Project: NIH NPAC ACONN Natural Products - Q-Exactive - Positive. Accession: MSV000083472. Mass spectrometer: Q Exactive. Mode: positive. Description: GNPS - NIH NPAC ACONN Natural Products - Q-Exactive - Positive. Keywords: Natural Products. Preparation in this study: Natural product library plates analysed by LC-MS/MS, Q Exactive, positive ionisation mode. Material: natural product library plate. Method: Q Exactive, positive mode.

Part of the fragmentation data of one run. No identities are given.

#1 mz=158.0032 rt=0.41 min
peak 152.9828 I=12, peak 148.0189 I=26, peak 141.1468 I=15, peak 134.9725 I=177, peak 130.0075 I=19, peak 125.0026 I=999, peak 120.0237 I=15, peak 116.9619 I=162, peak 111.9567 I=36, peak 106.9921 I=426, peak 97.0077 I=459, peak 93.9460 I=62, peak 78.9973 I=81, peak 75.9357 I=85.

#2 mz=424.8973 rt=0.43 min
peak 389.8426 I=22, peak 370.0741 I=22, peak 288.9222 I=266, peak 226.0728 I=20, peak 220.9348 I=593, peak 204.0361 I=19, peak 107.0969 I=19, peak 90.9767 I=999.

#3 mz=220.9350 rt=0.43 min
peak 216.9089 I=13, peak 205.9822 I=43, peak 202.9226 I=67, peak 174.9848 I=25, peak 162.1422 I=12, peak 161.0024 I=459, peak 159.0069 I=134, peak 147.0739 I=14, peak 145.9788 I=15, peak 101.0034 I=36, peak 90.9767 I=999, peak 79.0214 I=14, peak 61.9173 I=12, peak 61.0111 I=28.

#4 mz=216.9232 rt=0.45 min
peak 199.0039 I=25, peak 180.0270 I=25, peak 174.9855 I=17, peak 157.0112 I=999, peak 139.0004 I=75, peak 97.0076 I=17, peak 90.9768 I=32, peak 80.9481 I=128, peak 61.0111 I=151.

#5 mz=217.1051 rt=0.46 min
peak 217.1049 I=452, peak 199.0040 I=32, peak 180.0271 I=28, peak 157.0112 I=999, peak 139.0004 I=86, peak 97.0077 I=16, peak 80.9481 I=23, peak 61.0111 I=135.

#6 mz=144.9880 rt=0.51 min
peak 137.9432 I=23, peak 134.9198 I=426, peak 123.9915 I=420, peak 116.9092 I=60, peak 114.9862 I=589, peak 105.9808 I=49, peak 90.9477 I=74, peak 79.0215 I=645, peak 72.9374 I=40, peak 71.9297 I=39, peak 70.9582 I=23, peak 63.9982 I=48, peak 62.0190 I=999, peak 61.0111 I=81.

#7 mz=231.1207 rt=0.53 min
peak 231.1205 I=807, peak 199.0043 I=17, peak 193.9716 I=43, peak 188.9660 I=470, peak 171.0266 I=102, peak 170.9557 I=999, peak 157.0112 I=32, peak 152.9454 I=187, peak 129.1387 I=23, peak 112.1121 I=25, peak 101.0035 I=35, peak 74.9312 I=455, peak 72.0811 I=14, peak 61.0111 I=39.

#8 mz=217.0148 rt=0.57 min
peak 217.0146 I=142, peak 199.0039 I=33, peak 180.0270 I=28, peak 157.0112 I=999, peak 139.0004 I=75, peak 97.0076 I=18, peak 61.0112 I=130.

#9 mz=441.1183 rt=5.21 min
peak 441.1183 I=999, peak 381.0949 I=64, peak 353.1015 I=342, peak 321.2127 I=60, peak 307.3839 I=60, peak 307.0968 I=219, peak 303.0666 I=77, peak 279.1030 I=61, peak 267.0492 I=105, peak 249.0388 I=427, peak 237.0393 I=110, peak 219.0289 I=113, peak 201.0548 I=66, peak 167.0342 I=229.

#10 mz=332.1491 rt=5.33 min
peak 317.0602 I=345, peak 299.0505 I=999, peak 271.0557 I=481, peak 269.0804 I=343, peak 228.7867 I=255, peak 203.0355 I=410, peak 100.1097 I=268, peak 80.8699 I=214.

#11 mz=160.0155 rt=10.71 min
peak 160.0155 I=117, peak 155.0251 I=15, peak 132.0207 I=999, peak 104.0257 I=64, peak 94.0411 I=12, peak 81.0339 I=44, peak 79.0180 I=20, peak 76.0311 I=157, peak 66.0469 I=13, peak 56.9652 I=11.

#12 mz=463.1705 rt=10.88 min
peak 431.4225 I=126, peak 403.1886 I=999, peak 395.1826 I=852, peak 301.1782 I=301, peak 292.7688 I=127, peak 233.1159 I=574, peak 201.8425 I=113, peak 185.0214 I=600, peak 175.1096 I=340, peak 160.1703 I=117, peak 146.8213 I=134, peak 90.9766 I=265, peak 80.1104 I=104.
